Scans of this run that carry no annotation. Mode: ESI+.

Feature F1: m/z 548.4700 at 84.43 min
strong (>30%): 530.558 531.469 475.436 488.248
medium (5-30%): 489.267 532.268 504.556 403.235 463.167 490.164 491.032 446.496 487.391 379.172

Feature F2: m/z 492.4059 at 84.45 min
strong (>30%): 447.385 474.328 432.056 475.287
medium (5-30%): 434.285 433.111 483.906 448.355 407.320 435.409 392.911 404.740 307.000 449.523

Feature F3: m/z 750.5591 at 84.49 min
strong (>30%): 707.565
medium (5-30%): 732.574 390.375 626.687 412.325 690.683 609.770 733.577 387.034 587.730 627.616 361.285 364.314 652.687

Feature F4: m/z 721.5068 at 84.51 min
strong (>30%): 661.592 703.730 702.916 704.654 595.454 597.564 184.047 679.447 705.506
medium (5-30%): 663.590 647.382 580.688 678.253 596.507

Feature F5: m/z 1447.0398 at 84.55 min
strong (>30%): 871.710 872.661 853.638 854.679
medium (5-30%): 575.620 1401.503 900.536 1417.683 846.065 1429.695 837.115 825.719 1411.324 1428.610

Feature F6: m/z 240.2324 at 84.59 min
strong (>30%): 181.157 100.083
medium (5-30%): 222.168 180.102 141.066 223.173 198.235
weak (<5%): 182.003 114.153

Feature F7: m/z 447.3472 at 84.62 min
strong (>30%): 289.085 141.075 307.145
medium (5-30%): 85.103 99.075
weak (<5%): 431.110 148.954 287.988 429.355 430.178

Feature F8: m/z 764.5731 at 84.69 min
strong (>30%): 746.576 747.661 721.689 704.654
medium (5-30%): 705.577 706.590 748.518 734.877 679.756 737.003 729.553 640.800 688.663 693.838

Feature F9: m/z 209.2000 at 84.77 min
strong (>30%): 191.021 148.999 167.021
medium (5-30%): 182.196 163.118 135.092 191.943 165.136
weak (<5%): 181.165 149.833 139.106 153.203 147.106 166.099

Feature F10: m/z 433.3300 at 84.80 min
strong (>30%): 98.984
medium (5-30%): 210.950 208.953
weak (<5%): 149.023 392.847 123.042

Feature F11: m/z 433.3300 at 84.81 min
strong (>30%): 320.927 415.272 322.932 275.184 289.155 416.275
medium (5-30%): 373.129 127.069 141.075 319.084 85.075 293.205 307.191 210.999

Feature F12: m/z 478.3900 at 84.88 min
strong (>30%): 419.853 322.915
medium (5-30%): 360.839 418.856 304.904
weak (<5%): 437.864 263.901 394.847 359.844 436.854

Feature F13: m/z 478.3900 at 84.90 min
strong (>30%): 460.336 418.277 461.303 419.143 420.044
medium (5-30%): 433.446 361.073 393.345 435.315 443.387 360.368 436.331 447.405 421.122

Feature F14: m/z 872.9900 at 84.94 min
strong (>30%): 872.988
medium (5-30%): 184.073
weak (<5%): 340.393 185.077 125.000 312.364

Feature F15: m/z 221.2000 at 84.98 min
strong (>30%): 203.105 193.147 179.152
medium (5-30%): 161.032 163.129 165.153 145.102 121.162 185.131 137.140 133.029 136.119 146.989 157.998

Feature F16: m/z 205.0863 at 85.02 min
strong (>30%): 121.102 130.152 163.074 108.084 118.094 163.084

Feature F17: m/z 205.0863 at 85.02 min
strong (>30%): 149.084 187.205
medium (5-30%): 163.086 188.202 145.126 159.205
weak (<5%): 195.171 144.168 162.121 171.096 133.179 130.171

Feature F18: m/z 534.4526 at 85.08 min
strong (>30%): 516.465 474.945 474.100 517.459 415.874 476.026
medium (5-30%): 434.052 449.119 490.462 416.916 525.953 384.845 471.948 518.360

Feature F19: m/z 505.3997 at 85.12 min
strong (>30%): 487.472 445.332 497.202
medium (5-30%): 488.454 446.109 393.350 461.219 417.399 283.178 281.144 447.371 421.208 469.499 463.391

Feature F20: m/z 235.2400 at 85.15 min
strong (>30%): 118.123
medium (5-30%): 193.021 207.080 179.107 105.034
weak (<5%): 157.000 217.195 132.963 132.139 91.054

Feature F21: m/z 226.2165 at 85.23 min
strong (>30%): 167.185 166.085 208.234
medium (5-30%): 209.185 100.120 150.168 184.222 141.095 168.114
weak (<5%): 182.229 185.206 180.158 152.146 183.137

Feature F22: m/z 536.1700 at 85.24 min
strong (>30%): 299.062 476.871 415.037 281.051 417.858 149.045
medium (5-30%): 320.920 359.029 167.056 451.863 344.977 503.108 358.844 322.915

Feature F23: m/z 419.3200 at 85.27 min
strong (>30%): 360.839
medium (5-30%): 149.024 117.070
weak (<5%): 359.846 378.850 335.831 263.902

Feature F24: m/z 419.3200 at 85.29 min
strong (>30%): 275.089 127.058 401.341 293.184
medium (5-30%): 297.182 359.110 402.182 148.994 221.166 361.070 71.064 345.201 377.226 288.957

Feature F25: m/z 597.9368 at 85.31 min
strong (>30%): 580.486 581.583 579.503 538.321
medium (5-30%): 540.254 513.379 554.092 537.487 385.327 561.230 539.363 504.201 424.244 357.164

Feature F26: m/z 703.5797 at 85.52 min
strong (>30%): 184.003 685.616 364.223 365.259
medium (5-30%): 686.630 643.366 340.310 390.263 339.375 391.374 644.317
weak (<5%): 629.451 667.727 615.722

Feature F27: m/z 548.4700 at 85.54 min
strong (>30%): 530.426 531.347 488.303
medium (5-30%): 532.084 463.002 489.195 490.383 474.755 487.189 491.524 518.401 506.229 504.335 417.369

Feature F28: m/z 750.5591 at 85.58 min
strong (>30%): 707.602 732.704
medium (5-30%): 690.433 390.380 626.627 652.643 733.552 412.289 609.606 691.272 361.342 492.929 632.545 665.659

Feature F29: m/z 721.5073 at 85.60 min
strong (>30%): 703.634 661.636 704.614 597.593 595.481 660.843 184.126
medium (5-30%): 663.641 685.654 702.877 469.243 606.540 679.561 705.515

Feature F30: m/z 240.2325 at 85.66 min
strong (>30%): 181.181 100.102
medium (5-30%): 222.223 180.106 181.874 164.142 223.233 198.244
weak (<5%): 141.158 212.184

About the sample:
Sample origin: Homo sapiens
Mass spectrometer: LTQ Orbitrap Velos
Method: lipidomics, positive mode, LC-MS/MS, LTQ Orbitrap Velos
Material: primary human airway epithelial cells
Treatment: mock infection
Time: 36 h
Extract: MPLEx chloroform/methanol, lipid phase
Study: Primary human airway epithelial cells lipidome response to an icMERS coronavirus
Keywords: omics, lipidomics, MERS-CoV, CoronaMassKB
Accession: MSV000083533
